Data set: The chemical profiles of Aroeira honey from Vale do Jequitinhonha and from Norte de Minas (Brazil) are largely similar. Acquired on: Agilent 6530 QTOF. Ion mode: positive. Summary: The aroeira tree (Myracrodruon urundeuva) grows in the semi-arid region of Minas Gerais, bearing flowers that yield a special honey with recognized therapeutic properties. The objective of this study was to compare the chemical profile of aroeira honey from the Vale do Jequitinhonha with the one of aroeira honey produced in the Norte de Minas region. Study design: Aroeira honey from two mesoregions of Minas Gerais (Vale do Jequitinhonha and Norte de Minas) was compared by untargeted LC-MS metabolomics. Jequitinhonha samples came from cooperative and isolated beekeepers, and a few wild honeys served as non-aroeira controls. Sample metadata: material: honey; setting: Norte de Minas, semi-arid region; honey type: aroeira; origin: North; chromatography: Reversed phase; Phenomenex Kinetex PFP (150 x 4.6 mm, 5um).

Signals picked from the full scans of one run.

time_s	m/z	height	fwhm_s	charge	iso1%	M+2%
150	103.055	1.2e3	4	-	-	-
150	105.071	1.2e3	8	-	-	-
150	649.127	1.1e3	6	-	-	-
151	246.097	3.0e3	5	-	-	-
151	144.066	2.9e3	10	-	-	-
151	226.080	1.2e3	4	-	-	-
151	617.169	1.1e3	4	-	-	-
151	204.087	3.8e3	14	-	-	-
151	666.245	3.5e3	8	-	-	-
151	276.108	3.1e3	5	-	-	-
151	471.182	3.1e3	5	-	-	-
151	421.135	1.9e3	5	-	-	-
152	653.186	2.2e3	8	-	-	-
152	797.232	1.6e3	5	-	-	-
152	308.170	1.3e3	8	-	-	-
152	1319.411	2.1e3	5	1	63	-
152	296.135	1.9e3	3	-	-	-
152	365.052	1.6e3	3	-	-	-
152	126.056	1.5e3	16	-	-	-
152	100.077	1.4e3	3	-	-	-
152	1481.463	1.3e3	3	-	-	-
153	687.179	4.0e3	7	1	33	-
153	1157.360	3.4e3	4	1	48	-
153	282.114	2.3e3	3	-	-	-
153	264.144	1.6e3	6	-	-	-
153	1082.330	1.3e3	7	-	-	-
153	674.204	1.2e3	6	-	-	-
153	157.049	1.2e3	7	-	-	-
153	1334.912	1.1e3	3	-	-	-
153	1253.380	1.1e3	3	2	96	-
153	338.156	1.8e3	4	-	-	-
153	1014.318	1.8e3	7	-	-	-
153	1172.352	1.2e3	5	2	103	-
153	279.128	1.1e3	4	-	-	-
154	848.256	2.3e3	5	2	60	-
154	929.278	2.3e3	6	-	-	-
154	216.123	2.3e3	5	-	-	-
154	361.079	2.2e3	4	-	-	-
154	525.658	2.1e3	9	-	-	-
154	349.131	1.8e3	5	-	-	-
154	1175.368	1.7e3	7	-	-	-
154	1015.303	1.4e3	7	-	-	-
154	1181.863	1.4e3	6	2	79	-
154	320.145	1.4e3	4	-	-	-
154	382.139	1.3e3	9	-	-	-
154	596.174	1.2e3	5	-	-	-
154	577.107	1.2e3	4	-	-	-
154	308.133	1.1e3	7	-	-	-
154	374.166	4.8e3	6	-	-	-
154	622.168	3.9e3	5	2	49	-
154	185.042	3.3e3	6	-	-	-
154	605.678	3.0e3	5	-	-	-
154	205.055	3.0e3	3	-	-	-
154	362.153	2.6e3	4	-	-	-
154	767.229	2.5e3	5	2	63	-
154	371.084	2.4e3	3	-	-	-
154	871.253	2.0e3	4	-	-	-
154	166.057	1.6e3	9	-	-	-
154	694.187	1.5e3	4	-	-	-
154	706.190	1.4e3	9	-	-	-
154	558.089	1.4e3	5	-	-	-
154	242.104	1.4e3	4	-	-	-
154	1027.800	1.4e3	7	-	-	-
154	1091.331	1.4e3	7	2	86	-
154	290.160	1.3e3	12	-	-	-
154	305.085	1.2e3	4	-	-	-
154	275.067	1.2e3	4	-	-	-
154	1262.892	1.1e3	6	-	-	-
154	1018.293	1.1e3	3	-	-	-
154	369.031	1.1e3	5	-	-	-
154	453.102	1.1e3	4	-	-	-
155	938.286	4.4e3	6	2	84	-
155	310.096	4.4e3	5	-	-	-
155	739.160	3.6e3	4	1	33	-
155	687.215	3.5e3	3	2	67	-
155	686.201	3.0e3	6	2	72	-
155	606.188	3.0e3	4	2	61	-
155	1019.311	2.9e3	6	2	87	-
155	385.093	2.6e3	4	-	-	-
155	694.193	2.0e3	6	-	-	-
155	114.056	2.0e3	11	-	-	-
155	1010.305	2.0e3	6	2	87	-
155	440.178	1.8e3	5	-	-	-
155	420.162	1.6e3	3	-	-	-
155	1262.387	1.6e3	5	1	57	-
155	1100.332	1.6e3	3	2	90	-
155	412.183	1.6e3	6	-	-	-
155	274.079	1.6e3	5	-	-	-
155	228.087	1.5e3	3	-	-	-
155	210.077	1.5e3	2	-	-	-
155	214.109	1.5e3	3	-	-	-
155	369.083	1.5e3	3	-	-	-
155	295.011	1.4e3	3	-	-	-
155	291.069	1.4e3	4	-	-	-
155	202.108	1.4e3	4	-	-	-
155	336.100	1.3e3	4	-	-	-
155	720.140	1.3e3	6	-	-	-
155	306.118	1.2e3	9	-	-	-
155	613.664	1.2e3	3	-	-	-
155	416.167	4.8e3	3	-	-	-
155	182.034	4.3e3	4	-	-	-
155	849.269	2.2e3	8	2	70	-
155	1100.340	1.9e3	6	2	74	-
155	198.971	1.9e3	5	-	-	-
155	114.093	1.8e3	3	-	-	-
155	289.054	1.7e3	4	-	-	-
155	929.784	1.6e3	8	2	111	-
155	440.173	1.5e3	7	-	-	-
155	856.240	1.4e3	6	-	-	-
155	229.030	1.4e3	2	-	-	-
155	1108.325	1.1e3	4	2	89	-
156	857.762	5.2e3	8	1	26	-
156	356.146	5.0e3	4	-	-	-
156	865.248	4.0e3	5	2	85	-
156	946.275	2.3e3	5	2	72	-
156	517.161	1.9e3	6	-	-	-
156	939.292	1.7e3	6	2	61	-
156	901.207	1.5e3	4	-	-	-
156	721.148	1.3e3	6	-	-	-
156	1181.365	1.2e3	6	-	-	-
156	183.052	1.1e3	4	-	-	-
156	1013.316	4.4e3	8	-	-	-
156	1190.369	2.4e3	7	2	116	-
156	1101.348	2.3e3	7	2	103	-
156	1198.354	1.7e3	4	1	65	-
156	1271.390	1.7e3	5	2	76	-
156	1110.844	1.6e3	5	-	-	-
156	1027.299	1.6e3	5	-	-	-
156	138.055	1.3e3	3	-	-	-
156	1198.858	1.1e3	5	2	105	-
157	691.204	4.7e3	10	1	33	-
157	1117.331	3.1e3	6	2	96	-
157	184.067	2.1e3	3	-	-	-
157	769.745	2.0e3	5	-	-	-
157	526.150	1.6e3	7	-	-	-
157	1361.425	1.4e3	5	2	131	-
157	1280.401	4.7e3	5	2	125	-
158	458.187	5.0e3	4	1	19	-
158	110.071	3.1e3	15	-	-	-
158	785.724	3.0e3	6	2	63	-
158	285.053	2.9e3	3	-	-	-
158	1288.390	2.7e3	4	2	115	-
158	270.097	1.5e3	4	-	-	-
158	773.108	1.1e3	5	-	-	-
158	516.161	5.2e3	10	2	58	-
158	482.184	4.3e3	5	-	-	-
158	710.206	2.9e3	7	-	-	-
158	370.156	2.5e3	3	-	-	-
158	1030.318	2.0e3	7	-	-	-
158	783.221	1.3e3	4	-	-	-
159	1063.266	4.6e3	4	1	36	25
159	1102.353	1.4e3	7	-	-	-
159	524.726	1.1e3	4	-	-	-
159	1109.845	4.9e3	6	-	-	-
159	1047.293	2.7e3	5	1	44	-
159	533.138	2.1e3	3	-	-	-
159	351.071	1.7e3	9	-	-	-
159	1083.267	1.6e3	4	-	-	-
159	1085.263	1.3e3	2	-	-	-
159	105.109	1.1e3	4	-	-	-
160	547.145	5.1e3	15	-	-	-
160	280.094	3.6e3	4	-	-	-
160	705.186	3.5e3	10	-	-	-
160	444.127	3.5e3	6	-	-	-
160	439.054	2.2e3	6	-	-	-
160	282.107	2.0e3	4	-	-	-
160	901.213	1.7e3	8	-	-	-
160	124.076	1.5e3	6	-	-	-
160	469.113	1.2e3	3	-	-	-
160	263.061	5.0e3	8	-	-	-
160	305.083	4.8e3	3	-	-	-
160	613.165	2.4e3	10	-	-	-
160	687.220	1.8e3	4	2	91	-
160	614.677	1.8e3	4	-	-	-
160	423.081	1.7e3	5	-	-	-
160	469.064	1.4e3	10	-	-	-
160	597.690	1.2e3	3	-	-	-
161	281.573	4.2e3	10	-	-	-
161	146.023	3.6e3	15	-	-	-
161	354.107	3.4e3	7	2	37	-
161	508.165	2.8e3	4	-	-	-
161	337.021	2.7e3	13	-	-	-
161	167.022	2.6e3	3	-	-	-
161	739.161	2.5e3	6	-	-	-
161	142.086	2.1e3	5	-	-	-
161	288.110	2.1e3	4	-	-	-
161	287.125	2.0e3	6	-	-	-
161	361.079	1.9e3	4	-	-	-
161	305.135	1.7e3	7	-	-	-
161	622.169	1.4e3	4	-	-	-
161	246.135	1.3e3	2	-	-	-
161	397.043	3.6e3	8	-	-	-
161	114.091	2.9e3	3	-	-	-
161	394.171	2.8e3	3	-	-	-
161	378.175	2.5e3	6	-	-	-
161	331.061	2.4e3	14	-	-	-
161	286.130	2.1e3	3	-	-	-
161	453.113	2.1e3	5	-	-	-
161	396.185	2.1e3	5	-	-	-
161	513.122	1.9e3	3	-	-	-
161	581.096	1.7e3	5	-	-	-
161	318.152	1.7e3	6	-	-	-
161	398.157	1.6e3	3	-	-	-
161	468.171	1.6e3	6	-	-	-
161	275.995	1.5e3	8	-	-	-
161	205.056	1.3e3	4	-	-	-
161	304.103	1.1e3	3	-	-	-
161	177.055	1.1e3	5	-	-	-
162	579.101	3.6e3	5	-	-	-
162	289.002	3.4e3	8	-	-	-
162	264.145	2.9e3	5	-	-	-
162	289.051	2.4e3	12	-	-	-
162	156.102	2.2e3	3	-	-	-
162	533.152	2.1e3	5	-	-	-
162	428.118	2.1e3	3	-	-	-
162	336.167	1.7e3	4	-	-	-
162	279.002	1.4e3	7	-	-	-
162	283.038	1.4e3	11	-	-	-
162	263.563	1.3e3	9	-	-	-
162	184.096	1.1e3	4	-	-	-
162	657.071	1.1e3	5	-	-	-
162	923.012	1.1e3	11	-	-	-
162	664.207	5.0e3	2	-	-	-
162	502.153	4.6e3	3	1	35	-
162	191.541	3.6e3	16	-	-	-
162	146.118	3.5e3	2	-	-	-
162	264.076	2.7e3	8	2	46	-
162	245.052	2.5e3	9	-	-	-
162	379.033	2.0e3	7	-	-	-
162	340.149	1.9e3	4	-	-	-
162	293.170	1.8e3	4	-	-	-
162	257.058	1.8e3	6	-	-	-
162	233.121	1.6e3	5	-	-	-
162	641.098	1.6e3	4	-	-	-
162	141.055	1.4e3	5	-	-	-
162	369.030	1.4e3	9	-	-	-
162	332.966	1.3e3	6	-	-	-
162	202.107	1.2e3	6	-	-	-
162	196.096	1.1e3	8	-	-	-
162	210.968	1.1e3	6	-	-	-
162	129.053	1.1e3	7	-	-	-
163	198.969	5.0e3	21	-	-	-
163	261.030	3.4e3	10	-	-	-
163	152.986	3.1e3	28	-	-	-
163	247.080	2.9e3	11	-	-	-
163	110.059	2.8e3	2	-	-	-
163	125.047	2.6e3	3	-	-	-
163	130.087	2.4e3	7	-	-	-
163	183.050	2.2e3	12	-	-	-
163	117.054	2.2e3	6	-	-	-
163	229.029	1.8e3	22	-	-	-
163	110.013	1.7e3	15	-	-	-
163	175.023	1.7e3	4	-	-	-
163	174.044	1.6e3	9	-	-	-
163	201.045	1.5e3	11	-	-	-
163	168.959	1.5e3	32	-	-	-
163	415.055	1.4e3	15	-	-	-
163	211.017	1.3e3	7	-	-	-
163	231.017	1.2e3	4	-	-	-
163	355.106	1.1e3	7	-	-	-
163	433.020	4.4e3	17	-	-	-
163	307.012	4.3e3	13	-	-	-
163	110.048	3.2e3	5	-	-	-
163	145.010	3.2e3	28	-	-	-
163	243.018	2.3e3	8	-	-	-
163	585.112	1.4e3	3	-	-	-
164	182.997	4.3e3	23	-	-	-
164	247.040	3.9e3	20	-	-	-
164	167.020	3.1e3	6	-	-	-
164	295.012	2.7e3	17	-	-	-
164	301.052	2.2e3	10	-	-	-
164	199.020	2.1e3	17	-	-	-
164	265.024	1.9e3	6	-	-	-
164	241.945	1.7e3	20	-	-	-
164	369.107	1.2e3	3	-	-	-
164	111.981	1.2e3	5	-	-	-
164	234.990	5.0e3	21	-	-	-
164	137.017	2.3e3	15	-	-	-
164	379.084	2.2e3	4	-	-	-
164	275.067	2.0e3	7	-	-	-
164	759.164	1.8e3	8	-	-	-
164	351.065	1.4e3	4	-	-	-
164	259.084	1.4e3	9	-	-	-
164	217.027	1.3e3	11	-	-	-
165	597.110	2.9e3	19	1	34	51
165	277.091	2.8e3	7	-	-	-
165	171.023	1.8e3	8	-	-	-
165	156.021	1.6e3	19	-	-	-
165	152.023	1.6e3	16	-	-	-
165	211.020	1.4e3	9	-	-	-
165	198.050	1.4e3	10	-	-	-
165	495.019	1.3e3	17	-	-	-
165	585.116	1.1e3	14	-	-	-
165	167.025	3.6e3	5	-	-	-
165	185.037	3.3e3	10	-	-	-
165	158.081	2.2e3	10	-	-	-
165	126.971	1.5e3	10	-	-	-
165	136.991	1.2e3	20	-	-	-
165	479.046	1.2e3	27	-	-	-
165	235.058	1.2e3	7	-	-	-
165	184.972	1.1e3	19	-	-	-
166	201.007	5.0e3	20	-	-	-
166	291.039	2.8e3	22	-	-	-
166	124.991	2.7e3	19	-	-	-
166	136.048	2.5e3	5	-	-	-
166	205.031	1.8e3	11	-	-	-
166	265.053	1.3e3	6	-	-	-
166	144.022	1.3e3	13	-	-	-
166	365.057	1.2e3	2	-	-	-
166	445.088	1.2e3	4	-	-	-
166	117.072	1.1e3	8	-	-	-
166	219.018	4.7e3	27	-	-	-
166	277.051	3.4e3	16	-	-	-
166	241.029	1.9e3	11	-	-	-
166	188.970	1.6e3	19	-	-	-
166	295.063	1.4e3	7	-	-	-
166	417.048	1.3e3	9	-	-	-
166	271.043	1.2e3	5	-	-	-
167	159.025	1.8e3	3	-	-	-
167	132.103	1.5e3	5	-	-	-
167	307.104	1.1e3	4	-	-	-
167	273.029	1.1e3	10	-	-	-
167	252.958	1.7e3	7	-	-	-
167	325.072	1.6e3	13	-	-	-
167	114.054	1.6e3	10	-	-	-
167	310.141	1.6e3	4	-	-	-
167	139.018	1.5e3	10	-	-	-
167	627.120	1.3e3	5	-	-	-
167	179.070	1.1e3	4	-	-	-
168	206.045	5.0e3	6	-	-	-
168	125.021	3.6e3	8	-	-	-
168	128.986	2.5e3	8	-	-	-
168	230.055	2.2e3	5	-	-	-
168	131.018	1.8e3	11	-	-	-
168	286.091	1.6e3	4	-	-	-
168	156.958	1.5e3	19	-	-	-
168	577.153	1.3e3	6	-	-	-
168	215.050	5.2e3	6	2	26	-
168	319.100	4.6e3	19	-	-	-
168	106.065	3.4e3	4	-	-	-
168	173.029	3.0e3	17	-	-	-
168	198.089	2.2e3	11	-	-	-
168	397.095	2.1e3	7	-	-	-
168	122.096	2.0e3	4	-	-	-
168	321.051	1.9e3	12	-	-	-
168	325.022	1.7e3	9	-	-	-
168	205.061	1.7e3	8	-	-	-
168	266.075	1.6e3	3	-	-	-
168	608.189	1.6e3	4	-	-	-
168	204.981	1.5e3	4	-	-	-
168	423.066	1.4e3	12	-	-	-
168	197.037	1.3e3	6	-	-	-
168	379.186	1.3e3	3	-	-	-
168	155.951	1.2e3	20	-	-	-
168	208.099	1.2e3	7	-	-	-
168	157.046	1.1e3	8	-	-	-
169	292.139	4.1e3	10	-	-	-
169	249.030	2.8e3	8	-	-	-
169	170.033	2.4e3	12	-	-	-
169	230.102	2.1e3	10	-	-	-
169	133.049	1.7e3	5	-	-	-
169	287.070	1.6e3	6	-	-	-
169	293.071	1.3e3	7	-	-	-
169	152.072	1.1e3	8	-	-	-
169	189.008	4.4e3	7	-	-	-
169	185.039	3.3e3	8	-	-	-
169	307.061	2.8e3	10	-	-	-
169	465.069	2.6e3	6	-	-	-
169	393.101	2.3e3	26	-	-	-
169	309.049	2.2e3	8	-	-	-
169	415.104	2.0e3	7	-	-	-
169	176.034	1.9e3	3	-	-	-
169	422.166	1.7e3	12	-	-	-
169	168.957	1.4e3	10	-	-	-
169	377.103	1.3e3	6	-	-	-
169	195.000	1.2e3	8	-	-	-
169	129.013	1.1e3	7	-	-	-
170	110.048	4.5e3	9	-	-	-
170	295.062	2.1e3	4	-	-	-
170	110.070	1.9e3	16	-	-	-
170	204.978	1.7e3	8	-	-	-
170	133.053	1.4e3	10	-	-	-
170	348.131	1.1e3	3	-	-	-
170	467.068	1.1e3	5	-	-	-
170	169.008	3.8e3	26	-	-	-
170	187.019	3.8e3	27	-	-	-
170	161.028	2.9e3	15	-	-	-
170	289.000	1.8e3	12	-	-	-
170	171.024	1.4e3	4	-	-	-
170	142.994	1.3e3	7	-	-	-
170	113.021	1.1e3	4	-	-	-
170	123.044	1.1e3	7	-	-	-
170	303.072	1.1e3	2	-	-	-
171	124.040	2.5e3	9	-	-	-
171	390.138	2.2e3	7	-	-	-
171	366.163	1.9e3	2	-	-	-
171	286.094	1.7e3	17	-	-	-
171	440.176	5.2e3	11	1	24	-
171	296.125	4.1e3	10	-	-	-
171	140.986	2.5e3	37	-	-	-
